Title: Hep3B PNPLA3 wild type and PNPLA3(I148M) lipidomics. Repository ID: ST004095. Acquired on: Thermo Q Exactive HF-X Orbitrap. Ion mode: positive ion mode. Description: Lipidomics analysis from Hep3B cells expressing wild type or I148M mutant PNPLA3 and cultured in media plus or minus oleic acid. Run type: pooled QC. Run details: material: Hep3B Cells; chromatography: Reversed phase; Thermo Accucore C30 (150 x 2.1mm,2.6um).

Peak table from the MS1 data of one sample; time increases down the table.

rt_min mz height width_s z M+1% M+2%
13.02 1547.5979 1.6e6 5 - - -
13.02 806.5053 1.5e6 10 - - -
13.02 534.5245 1.3e6 9 - - -
13.03 1576.1411 1.5e6 12 - - -
13.03 1598.2064 1.1e6 11 - - -
13.05 1563.1195 5.5e6 13 - - -
13.05 1565.1279 1.6e6 12 - - -
13.05 1585.1176 1.3e6 9 - - -
13.05 965.9115 1.1e6 16 - - -
13.05 1588.1337 1.0e6 8 1 99 -
13.05 783.6368 7.1e5 19 - - -
13.06 1550.1180 1.4e6 7 1 92 -
13.08 653.5496 3.8e6 7 1 51 -
13.08 667.5291 1.9e6 8 1 58 -
13.08 777.5643 1.9e6 8 1 51 -
13.08 214.4760 1.9e6 13 - - -
13.08 1577.1394 1.5e6 10 - - -
13.08 800.5447 6.7e5 10 - - -
13.09 658.5400 6.2e6 10 1 45 14
13.09 1584.1153 1.4e6 12 - - -
13.09 751.5939 1.1e6 15 - - -
13.09 755.4786 7.0e5 10 - - -
13.09 721.5488 6.3e5 5 - - -
13.10 733.6212 6.0e6 14 1 52 18
13.10 832.5826 3.3e6 22 1 61 -
13.10 339.2892 2.5e6 9 1 24 -
13.10 537.5349 1.1e6 17 - - -
13.10 1449.0884 1.0e6 5 1 88 -
13.10 663.4953 9.4e5 3 - - -
13.10 1583.1766 9.1e5 4 - - -
13.10 888.6474 8.4e5 10 - - -
13.10 1571.1816 7.0e5 8 - - -
13.12 754.6161 1.7e6 38 - - -
13.12 705.4842 1.4e6 5 - - -
13.12 787.5357 1.4e6 20 - - -
13.12 761.5080 1.2e6 17 - - -
13.12 730.5375 7.5e5 21 - - -
13.12 787.0191 6.6e5 3 - - -
13.13 812.5427 2.6e6 12 1 54 -
13.13 689.5121 1.8e6 7 1 45 -
13.13 799.5445 1.3e6 12 - - -
13.13 828.5738 1.2e6 12 - - -
13.13 1475.1039 8.7e5 6 1 106 82
13.13 1522.1686 8.5e5 10 - - -
13.15 804.6214 1.0e6 25 1 60 -
13.16 817.5788 2.3e6 19 1 36 -
13.16 787.5184 1.8e6 23 1 55 -
13.16 787.6722 1.5e6 21 - - -
13.16 786.7103 1.4e6 19 - - -
13.16 707.5409 1.4e6 44 - - -
13.16 786.7344 8.0e5 14 - - -
13.18 550.6286 2.0e6 10 1 42 -
13.18 786.4904 1.3e6 14 - - -
13.18 876.5701 8.6e5 20 - - -
13.19 313.2734 1.9e6 8 - - -
13.19 551.5034 1.0e6 7 - - -
13.19 1534.0992 9.1e5 5 1 107 -
13.19 826.5590 8.5e5 23 - - -
13.19 796.0765 8.1e5 10 - - -
13.19 717.6127 7.1e5 8 - - -
13.19 302.7903 6.4e5 22 - - -
13.19 782.5052 6.3e5 7 - - -
13.21 753.5494 1.9e6 5 - - -
13.21 1335.8535 9.5e5 3 1 83 -
13.22 766.5357 5.8e6 10 1 51 -
13.22 1488.1014 3.4e6 7 1 86 45
13.22 1504.1310 3.0e6 7 - - -
13.22 1532.1552 2.4e6 10 1 41 -
13.22 794.6049 2.3e6 16 - - -
13.22 830.6379 1.7e6 22 - - -
13.22 1506.1388 1.4e6 10 - - -
13.22 566.5504 1.4e6 8 - - -
13.22 282.2790 1.3e6 10 - - -
13.22 752.5593 1.2e6 9 - - -
13.22 1552.1310 1.1e6 9 1 82 -
13.22 1518.1448 9.0e5 16 1 76 -
13.22 1149.7700 8.7e5 5 - - -
13.22 787.0000 7.7e5 16 - - -
13.24 825.5598 1.9e6 21 - - -
13.24 870.5520 7.6e5 12 - - -
13.24 798.0922 7.4e5 13 - - -
13.24 1568.1552 6.7e5 10 - - -
13.25 858.5976 8.1e5 23 - - -
13.26 809.6504 3.2e6 20 1 47 -
13.26 804.5751 1.5e6 10 - - -
13.26 1148.7659 1.5e6 6 - - -
13.26 703.5742 1.2e6 43 - - -
13.26 934.6370 6.7e5 6 - - -
13.28 824.5566 3.3e6 23 - - -
13.28 840.5755 1.6e6 15 1 52 -
13.28 1482.9020 7.8e5 6 1 84 -
13.29 779.5647 1.2e6 13 - - -
13.29 782.6031 7.7e5 11 - - -
13.31 771.6346 1.4e6 16 - - -
13.31 923.2926 7.2e5 4 - - -
13.31 802.5765 7.1e5 10 - - -
13.32 908.6221 7.6e6 6 1 55 20
13.32 891.5963 2.7e6 6 1 65 20
13.32 799.6021 1.7e6 20 - - -
13.32 913.5785 1.1e6 5 1 57 -
13.32 820.6176 9.6e5 12 - - -
13.32 809.0836 7.9e5 11 - - -
13.32 842.5888 7.7e5 10 - - -
13.32 786.4669 6.3e5 7 - - -
13.34 1279.8245 1.7e6 6 1 79 33
13.34 1028.9174 1.0e6 11 - - -
13.35 759.6366 1.0e6 20 - - -
13.35 944.5580 7.2e5 12 - - -
13.37 818.6060 4.4e6 16 1 55 -
13.37 831.6397 1.0e6 19 - - -
13.37 805.5771 9.5e5 19 - - -
13.37 829.6788 8.8e5 11 1 54 -
13.38 798.5966 3.5e6 34 - - -
13.38 798.5413 2.2e6 23 - - -
13.40 1349.0582 2.1e6 7 1 76 30
13.40 570.4575 2.0e6 397 - - -
13.40 1106.7554 1.6e6 7 1 69 36
13.40 772.6414 7.8e5 14 - - -
13.40 850.5655 6.3e5 40 - - -
13.41 1103.9407 3.6e6 5 1 75 43
13.41 1323.0419 8.6e5 7 1 77 -
13.41 615.4867 6.7e5 23 - - -
13.41 849.6213 6.2e5 18 - - -
13.43 563.4645 7.2e6 6 1 41 9
13.43 558.5092 3.5e6 6 1 44 -
13.43 579.4384 2.2e6 6 1 40 -
13.43 523.4721 1.9e6 5 1 52 -
13.43 1309.8365 8.9e5 7 1 93 -
13.43 468.3895 6.5e5 66 - - -
13.44 745.6216 6.9e6 17 1 50 12
13.44 1129.9559 5.3e6 5 1 63 30
13.44 806.5687 3.2e6 10 1 49 -
13.44 1375.0748 1.2e6 17 1 75 50
13.46 605.4541 5.6e6 9 1 38 -
13.46 285.2423 3.8e6 8 1 17 -
13.46 848.6166 1.1e6 13 - - -
13.46 688.5210 8.5e5 73 - - -
13.46 986.7136 8.2e5 7 1 60 -
13.46 723.5105 6.1e5 55 - - -
13.49 549.4875 3.8e6 11 1 51 -
13.49 706.5382 3.1e6 43 - - -
13.49 1171.9445 6.4e5 6 1 78 -
13.49 1097.7665 6.4e5 6 - - -
13.50 1155.9714 6.9e6 8 1 73 30
13.50 1205.9873 1.6e6 7 1 73 -
13.50 688.5512 1.5e6 5 1 46 -
13.50 668.6171 1.0e6 63 - - -
13.52 1080.7404 3.2e6 7 1 68 24
13.52 617.5128 1.6e6 6 1 45 -
13.52 838.5590 6.6e5 34 - - -
13.52 846.5994 6.6e5 9 1 65 -
13.52 1151.0157 6.4e5 5 1 63 -
13.53 820.5838 7.9e6 8 1 58 -
13.53 655.4697 3.2e6 7 1 47 22
13.53 672.5256 8.8e5 35 - - -
13.55 313.2735 5.2e6 8 1 18 -
13.55 1232.0016 2.1e6 8 1 92 36
13.55 287.2367 7.1e5 5 - - -
13.55 713.6558 6.9e5 61 - - -
13.55 818.5689 6.0e5 11 - - -
13.56 311.2579 6.3e6 15 1 24 -
13.56 681.4850 5.6e6 11 1 54 19
13.56 361.2736 1.6e6 7 1 24 -
13.56 780.5516 1.4e6 36 - - -
13.56 934.6376 8.1e5 6 1 75 -
13.58 339.2893 8.1e6 19 1 28 -
13.58 643.5292 4.1e6 7 1 42 12
13.58 1518.1465 7.9e5 11 - - -
13.59 524.5400 3.0e6 6 1 48 -
13.59 1258.0182 1.9e6 6 1 90 37
13.59 617.5501 1.4e6 10 1 32 -
13.59 1363.0739 9.4e5 12 1 83 -
13.59 766.5719 7.6e5 19 - - -
13.59 1529.1354 7.4e5 6 - - -
13.59 778.6127 6.7e5 22 - - -
13.59 1564.1312 6.3e5 5 1 147 99
13.59 625.5198 6.2e5 6 - - -
13.61 629.5503 6.3e6 8 1 48 -
13.61 702.5427 5.5e6 11 1 46 12
13.61 754.5357 2.4e6 12 1 33 -
13.61 653.5498 8.6e5 8 1 50 -
13.61 1149.7988 7.6e5 5 1 69 -
13.62 797.6538 3.6e6 18 1 61 13
13.62 1540.1338 1.7e6 5 1 109 58
13.62 1544.1629 1.7e6 8 1 82 -
13.62 1502.1177 1.0e6 6 1 123 78
13.62 780.9444 8.8e5 13 - - -
13.62 768.3332 8.6e5 13 - - -
13.62 1582.1798 8.3e5 9 1 89 -
13.62 1402.0938 7.9e5 13 1 53 -
13.62 776.8611 7.0e5 5 - - -
13.62 764.3538 6.6e5 5 - - -
13.62 822.6354 6.2e5 8 - - -
13.64 834.5982 6.7e6 48 - - -
13.64 792.5510 5.4e6 9 1 58 -
13.64 591.5344 2.7e6 10 1 42 -
13.64 1132.7725 2.7e6 7 1 76 35
13.64 860.6143 1.9e6 18 - - -
13.64 729.5614 1.8e6 9 1 19 -
13.64 214.4785 9.3e5 26 - - -
13.64 781.5557 8.7e5 36 - - -
13.64 774.5339 8.7e5 10 - - -
13.65 1528.1319 6.7e5 6 - - -
13.67 1401.0896 9.2e5 12 - - -
13.67 387.2892 8.3e5 8 - - -
13.67 1570.1755 7.4e5 13 - - -
13.67 1197.9617 6.5e5 10 - - -
13.68 745.5933 5.7e6 20 - - -
13.68 1181.9866 4.7e6 14 1 88 39
13.68 669.5455 1.7e6 8 1 53 -
13.68 774.6837 1.3e6 22 1 44 -
13.68 861.6175 1.1e6 13 - - -
13.70 691.5270 6.2e6 8 1 47 12
13.70 840.6383 4.3e6 20 1 25 -
13.70 728.5591 3.5e6 9 - - -
13.70 815.6259 3.0e6 19 1 19 -
13.70 707.5002 2.4e6 7 1 46 -
13.70 658.5961 7.3e5 57 - - -
13.71 575.5031 4.7e6 14 1 44 -
13.71 664.4575 1.5e6 63 - - -
13.71 1389.0897 9.9e5 17 1 79 49
13.71 774.6675 9.4e5 18 - - -
13.71 593.5137 8.7e5 7 - - -
13.71 1284.0327 6.3e5 9 1 105 -
13.73 1208.0027 8.1e6 7 1 94 38
13.73 1223.9762 9.1e5 6 1 77 -
13.73 851.6346 8.3e5 25 - - -
13.73 677.4667 6.6e5 5 - - -
13.73 1203.0466 6.5e5 5 - - -
13.74 1263.8313 9.4e5 6 1 65 -
13.74 571.4607 9.0e5 47 - - -
13.74 712.5872 8.5e5 7 - - -
13.76 822.5982 7.6e6 15 1 52 -
13.76 717.5448 6.6e5 5 - - -
13.77 850.6318 1.3e6 32 - - -
13.77 771.6375 1.3e6 22 1 61 -
13.77 774.5356 1.1e6 8 - - -
13.79 795.6091 2.8e6 19 - - -
13.79 684.6115 1.2e6 63 - - -
13.80 970.7191 1.3e6 6 1 62 -
13.80 890.6376 1.1e6 8 1 62 -
13.82 641.5494 6.5e5 7 1 47 -
13.83 1106.7560 2.7e6 6 1 52 26
13.83 550.5550 1.5e6 6 1 48 -
13.83 842.5919 1.4e6 13 1 60 -
13.83 1247.3562 1.1e6 7 1 107 110
13.83 804.5488 6.3e5 5 - - -
13.85 825.6194 1.8e6 17 - - -
13.85 604.5067 1.2e6 7 1 37 -
13.85 868.6065 1.1e6 12 1 50 -
13.86 794.6056 5.0e6 20 - - -
13.86 778.5749 3.1e6 8 1 48 13
13.86 1181.0395 2.2e6 6 1 88 35
13.86 610.5858 2.0e6 7 1 51 -
13.86 313.2736 1.8e6 8 1 25 -
13.86 530.5295 7.4e5 6 - - -
13.86 1154.0768 6.3e5 4 1 84 -
13.86 264.2687 6.1e5 7 - - -
13.88 1207.0555 1.6e6 6 1 91 27
13.89 337.2735 3.4e6 7 1 25 -
13.89 824.6149 3.2e6 22 - - -
13.89 1234.0179 2.2e6 7 1 100 45
13.91 657.4855 6.8e6 8 1 39 15
13.91 820.6218 3.8e6 28 1 55 -
13.91 601.5189 2.3e6 8 1 55 -
13.91 619.5298 1.5e6 6 1 32 -
13.91 340.2928 7.9e5 7 - - -
13.91 719.6500 7.1e5 37 - - -
13.92 1260.0345 2.6e6 5 1 92 47
13.92 663.5666 6.2e5 7 - - -
13.94 687.6313 1.3e6 66 1 27 -
13.94 683.6571 8.6e5 45 - - -
13.94 438.3788 7.5e5 62 - - -
13.96 707.6054 1.6e6 32 - - -
13.96 704.6311 7.4e5 40 - - -
13.97 1237.8148 1.1e6 6 1 73 47
13.97 271.1515 7.7e5 29 - - -
13.99 723.6019 3.5e6 29 1 48 13
13.99 274.2739 2.2e6 59 - - -
13.99 1027.9129 1.3e6 27 1 80 -
13.99 1011.9061 1.1e6 18 1 76 39
14.00 745.6558 3.8e6 21 1 38 11
14.00 1005.8564 1.3e6 36 - - -
14.00 666.6014 1.1e6 66 - - -
14.00 708.6092 8.2e5 30 - - -
14.00 725.6876 6.3e5 27 - - -
14.02 729.6612 2.1e6 27 1 47 -
14.02 718.6458 1.2e6 66 - - -
14.02 700.6070 6.4e5 43 - - -
14.02 352.2457 6.2e5 35 - - -
14.06 818.5667 2.3e6 8 1 60 -
14.06 655.5660 1.6e6 7 1 43 -
14.06 641.5977 1.0e6 15 1 50 -
14.06 658.6246 9.1e5 7 1 50 -
14.06 944.7032 6.3e5 7 - - -
14.08 369.3516 8.9e5 9 1 29 -
14.08 640.5634 7.4e5 6 1 42 -
14.08 618.5821 7.1e5 6 1 43 -
14.09 707.4980 1.2e6 13 1 59 19
14.09 600.5720 6.2e5 6 1 36 -
14.11 846.6005 7.0e6 7 1 57 -
14.11 772.6209 2.9e6 31 1 58 -
14.11 712.5876 2.6e6 5 1 51 15
14.11 691.5275 2.5e6 10 1 50 13
14.11 768.5883 1.9e6 22 1 45 -
14.11 717.5424 1.9e6 5 - - -
14.11 732.5898 7.9e5 16 - - -
14.11 1566.1464 6.7e5 5 1 84 40
14.12 686.5737 2.7e6 11 1 46 -
14.12 1540.1301 1.0e6 5 1 70 61
14.12 861.6179 8.7e5 15 - - -
14.12 633.5816 8.7e5 5 1 43 -
14.12 910.6356 8.2e5 7 1 63 -
14.12 866.2017 7.7e5 8 1 63 82
14.12 733.5169 7.3e5 7 1 46 -
14.14 792.5512 4.3e6 6 1 49 -
14.14 629.5503 4.0e6 6 1 44 -
14.14 826.6312 2.6e6 29 1 57 -
14.14 1353.8625 1.6e6 5 1 64 32
14.14 699.6034 1.3e6 65 - - -
14.14 1120.7724 1.2e6 7 1 64 -
14.14 716.5528 8.0e5 75 - - -
14.14 814.5310 6.9e5 6 1 57 -
14.17 888.6471 2.3e6 14 1 67 -
14.18 614.5481 3.3e6 6 1 39 -
14.18 636.6028 1.0e6 5 - - -
14.20 592.5662 4.0e6 6 1 39 13
14.20 574.5557 3.5e6 7 1 46 13
14.22 807.6351 3.6e6 11 1 51 14
14.22 848.6125 1.8e6 14 1 52 -
14.22 660.5562 1.4e6 6 1 53 -
14.22 665.5119 1.3e6 6 1 58 -
14.23 636.5560 3.0e6 13 1 44 -
14.23 642.5144 1.6e6 12 - - -
14.23 313.2735 1.1e6 11 - - -
14.23 758.6056 7.6e5 31 - - -
14.23 879.5879 6.0e5 9 - - -
14.24 610.5400 6.7e6 6 1 49 11
14.24 796.6210 6.4e6 13 1 49 -
14.24 890.6629 2.7e6 13 1 56 -
14.24 626.5141 2.6e6 6 1 33 -
14.24 1198.0900 2.3e6 4 1 69 36
14.24 822.6368 2.1e6 15 1 59 -
14.24 811.1002 8.5e5 8 - - -
14.24 1429.1186 8.1e5 7 - - -
14.24 619.5291 7.3e5 7 - - -
14.26 605.5840 5.1e6 6 1 43 8
14.26 570.5474 1.9e6 6 1 34 -
14.26 346.3332 1.8e6 6 - - -
14.26 299.2579 1.8e6 6 - - -
14.26 683.5000 9.5e5 6 - - -
14.26 946.5724 9.0e5 7 - - -
14.26 852.6464 8.7e5 15 - - -
14.26 788.2076 8.0e5 9 - - -
14.27 820.5847 4.3e6 7 1 56 -
14.27 1398.1482 2.5e6 6 1 77 41
14.27 667.5275 2.5e6 6 1 49 -
14.27 862.6310 2.0e6 12 1 60 -
14.27 878.5857 1.4e6 12 - - -
14.27 844.5811 1.2e6 6 - - -
14.27 603.4955 1.1e6 8 - - -
14.27 799.6036 8.9e5 7 - - -
14.27 645.5455 8.0e5 7 - - -
14.27 363.2890 7.8e5 5 - - -
14.27 729.6535 7.6e5 3 - - -
14.27 527.4348 7.0e5 42 - - -
14.27 1424.1630 6.7e5 4 - - -
14.29 662.5718 4.6e6 7 1 48 12
14.29 826.5727 4.4e6 33 - - -
14.29 756.6351 3.5e6 6 1 42 -
14.29 781.6202 3.4e6 11 1 43 16
14.29 789.5327 1.6e6 8 - - -
14.29 681.5806 1.3e6 5 - - -
14.29 778.6160 9.7e5 8 - - -
14.29 938.6762 9.6e5 8 - - -
14.29 738.6226 9.3e5 4 - - -
14.29 599.5440 8.4e5 5 - - -
14.30 789.7282 9.2e5 6 - - -
14.30 1610.2076 8.8e5 20 1 105 -
14.30 1456.1358 7.9e5 6 - - -
14.32 762.6375 2.8e6 14 1 49 -
14.32 828.5750 1.2e6 10 - - -
14.32 598.5401 1.0e6 6 - - -
14.32 1391.1040 9.3e5 6 1 115 -
14.33 785.5886 4.7e6 27 - - -
14.33 794.5670 4.1e6 8 1 50 -
14.33 852.5873 1.7e6 11 1 71 30
14.33 579.5338 1.1e6 7 1 43 -
14.33 1417.1180 8.7e5 7 1 110 -
14.33 1598.2025 6.1e5 7 - - -
14.35 814.6706 8.0e6 12 1 38 -
14.35 631.5656 7.5e6 8 1 55 11
14.35 788.7006 5.7e6 26 - - -
14.35 1602.2413 3.6e6 16 - - -
14.35 814.7198 3.6e6 11 1 40 -
14.35 789.6859 3.6e6 26 - - -
14.35 814.7021 3.5e6 11 - - -
14.35 1586.2080 2.5e6 7 1 99 64
14.35 1604.2484 2.2e6 17 - - -
14.35 1550.2095 2.0e6 12 1 97 -
